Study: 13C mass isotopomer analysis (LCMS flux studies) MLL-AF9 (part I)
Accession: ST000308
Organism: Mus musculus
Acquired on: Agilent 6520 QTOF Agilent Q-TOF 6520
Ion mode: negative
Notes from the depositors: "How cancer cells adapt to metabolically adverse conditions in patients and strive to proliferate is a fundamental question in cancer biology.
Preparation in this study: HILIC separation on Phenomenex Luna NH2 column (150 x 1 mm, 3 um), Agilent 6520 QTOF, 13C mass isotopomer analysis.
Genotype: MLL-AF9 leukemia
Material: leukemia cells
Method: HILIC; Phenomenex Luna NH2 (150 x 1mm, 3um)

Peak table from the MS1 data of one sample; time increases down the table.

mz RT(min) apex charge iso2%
654.307 2.72 1.5e3 - -
330.978 2.72 1.3e3 - -
303.071 2.72 1.2e3 - -
653.296 2.74 3.7e3 1 -
836.553 2.74 3.4e3 - -
769.553 2.74 2.8e3 - -
649.390 2.74 1.9e3 - -
777.546 2.74 1.3e3 - -
271.092 2.76 2.9e3 - -
786.526 2.76 2.8e3 - -
813.540 2.76 2.4e3 - -
860.572 2.76 1.5e3 1 -
319.229 2.77 3.7e3 1 -
526.291 2.77 3.2e3 1 -
766.492 2.77 2.8e3 - -
787.522 2.77 2.4e3 - -
685.366 2.77 2.3e3 - -
739.476 2.77 1.9e3 - -
528.305 2.77 1.9e3 1 -
569.252 2.77 1.7e3 1 -
336.266 2.77 1.6e3 - -
765.476 2.79 5.3e3 - -
760.514 2.79 3.5e3 1 -
525.279 2.79 2.4e3 - -
172.957 2.79 2.3e3 - -
304.065 2.79 2.1e3 - -
302.065 2.81 3.6e3 - -
303.230 2.81 2.4e3 - -
558.238 2.81 1.4e3 - -
183.011 2.82 5.5e3 1 -
768.529 2.82 5.3e3 - -
305.215 2.82 5.2e3 1 -
488.314 2.82 3.3e3 - -
741.473 2.82 2.6e3 - -
406.259 2.82 1.9e3 1 -
251.134 2.82 1.7e3 - -
466.154 2.82 1.6e3 - -
269.054 2.82 1.5e3 - -
703.466 2.84 4.3e3 - -
279.233 2.84 2.1e3 - -
520.257 2.86 2.6e3 - -
555.238 2.86 2.6e3 - -
536.250 2.86 2.5e3 1 -
504.304 2.86 2.0e3 1 -
754.529 2.86 1.5e3 - -
837.559 2.86 1.4e3 - -
809.541 2.86 1.3e3 - -
283.049 2.87 4.4e3 - -
805.503 2.87 3.2e3 - -
245.066 2.87 2.2e3 - -
899.588 2.87 2.1e3 1 -
556.238 2.87 2.1e3 - -
284.048 2.87 1.8e3 - -
246.071 2.87 1.7e3 - -
630.559 2.87 1.5e3 - -
755.502 2.87 1.3e3 - -
239.235 2.87 1.3e3 - -
489.317 2.87 1.3e3 - -
198.952 2.87 1.2e3 - -
390.269 2.89 3.8e3 - -
873.574 2.89 3.3e3 1 -
915.585 2.89 2.7e3 1 -
391.284 2.89 2.6e3 - -
291.199 2.89 2.6e3 - -
506.323 2.89 2.5e3 - -
943.616 2.89 2.2e3 - -
435.321 2.89 1.8e3 - -
285.047 2.89 1.8e3 - -
371.278 2.89 1.5e3 - -
497.248 2.89 1.4e3 - -
434.265 2.89 1.3e3 - -
196.037 2.91 5.6e3 - -
869.530 2.91 4.6e3 1 25
244.065 2.91 3.4e3 - -
959.613 2.91 2.4e3 1 -
834.589 2.91 2.0e3 - -
237.114 2.91 1.9e3 - -
253.216 2.91 1.7e3 - -
388.249 2.91 1.5e3 - -
239.238 2.91 1.3e3 - -
849.641 2.91 1.3e3 - -
777.556 2.91 1.2e3 - -
691.456 2.92 4.7e3 1 21
510.233 2.92 4.4e3 1 49
604.460 2.92 4.0e3 1 -
889.570 2.92 3.2e3 1 -
140.011 2.92 2.8e3 - -
901.603 2.92 2.5e3 1 46
704.485 2.92 2.1e3 - -
939.587 2.92 1.7e3 - -
541.256 2.92 1.7e3 - -
272.066 2.92 1.4e3 - -
708.497 2.92 1.3e3 - -
849.652 2.92 1.2e3 - -
491.338 2.92 1.2e3 - -
933.597 2.94 4.9e3 1 26
945.632 2.94 3.7e3 1 29
554.240 2.94 2.9e3 - -
772.514 2.94 2.3e3 1 -
739.489 2.94 1.5e3 - -
720.480 2.94 1.4e3 - -
488.324 2.94 1.3e3 - -
781.522 2.94 1.2e3 - -
508.335 2.96 1.6e3 - -
227.201 2.96 1.5e3 - -
270.059 2.96 1.5e3 - -
983.609 2.96 1.2e3 - -
223.100 2.97 2.8e3 - -
230.985 2.97 1.4e3 - -
766.528 2.99 1.6e3 - -
734.520 2.99 1.4e3 - -
444.315 2.99 1.3e3 - -
730.509 3.01 3.4e3 - -
704.497 3.01 1.7e3 1 84
619.468 3.01 1.7e3 1 -
731.500 3.02 3.9e3 - -
424.249 3.02 2.9e3 1 -
466.153 3.02 1.7e3 - -
357.293 3.02 1.4e3 - -
273.069 3.02 1.2e3 - -
442.308 3.04 2.2e3 - -
711.491 3.04 2.2e3 - -
384.257 3.04 1.3e3 - -
355.285 3.06 3.3e3 - -
618.476 3.06 3.2e3 - -
271.091 3.06 2.9e3 - -
564.349 3.06 1.9e3 1 -
739.481 3.06 1.8e3 - -
249.151 3.07 3.5e3 - -
368.257 3.07 2.9e3 - -
732.500 3.07 2.0e3 - -
733.548 3.07 1.7e3 - -
404.241 3.07 1.3e3 - -
845.533 3.09 4.5e3 - -
763.503 3.09 2.6e3 - -
499.363 3.09 2.2e3 1 -
709.505 3.11 3.7e3 - -
535.338 3.11 2.6e3 1 58
757.511 3.11 2.5e3 - -
383.318 3.11 2.1e3 - -
521.324 3.11 2.0e3 - -
405.271 3.11 1.9e3 - -
807.541 3.11 1.4e3 - -
765.499 3.11 1.3e3 - -
469.342 3.11 1.2e3 - -
358.241 3.12 3.7e3 1 -
370.279 3.12 3.2e3 - -
369.294 3.12 2.5e3 - -
342.248 3.12 2.1e3 - -
363.211 3.12 1.8e3 - -
756.516 3.12 1.7e3 - -
544.376 3.12 1.3e3 - -
759.541 3.12 1.2e3 - -
471.333 3.12 1.2e3 - -
492.343 3.14 3.5e3 - -
762.493 3.14 3.4e3 - -
195.068 3.16 5.2e3 - -
325.290 3.16 3.1e3 1 -
271.094 3.16 3.0e3 - -
406.251 3.16 2.4e3 - -
341.263 3.16 2.1e3 - -
367.352 3.16 1.8e3 - -
433.309 3.16 1.7e3 - -
780.535 3.16 1.7e3 - -
767.503 3.16 1.6e3 - -
378.226 3.16 1.6e3 - -
754.520 3.16 1.5e3 - -
507.314 3.16 1.4e3 - -
397.328 3.17 2.6e3 - -
353.314 3.17 1.8e3 - -
310.280 3.17 1.8e3 - -
518.359 3.17 1.7e3 - -
345.088 3.17 1.6e3 - -
409.272 3.17 1.3e3 - -
736.491 3.19 5.6e3 1 -
305.246 3.19 4.4e3 1 -
325.285 3.19 3.5e3 - -
407.348 3.19 1.6e3 - -
724.487 3.19 1.3e3 1 -
588.467 3.19 1.2e3 - -
693.467 3.21 3.7e3 - -
808.531 3.21 2.0e3 - -
339.206 3.21 1.8e3 - -
399.307 3.22 4.7e3 1 -
299.258 3.22 4.4e3 1 -
337.309 3.22 2.9e3 1 -
710.498 3.22 2.0e3 - -
457.317 3.22 1.7e3 - -
687.427 3.22 1.2e3 - -
381.351 3.24 1.7e3 - -
317.223 3.24 1.6e3 - -
443.305 3.24 1.5e3 - -
689.426 3.26 4.2e3 1 -
847.621 3.26 2.4e3 - -
749.503 3.26 1.8e3 - -
267.232 3.26 1.6e3 - -
293.178 3.26 1.4e3 - -
495.347 3.27 4.7e3 - -
181.055 3.27 2.4e3 - -
419.323 3.27 1.7e3 - -
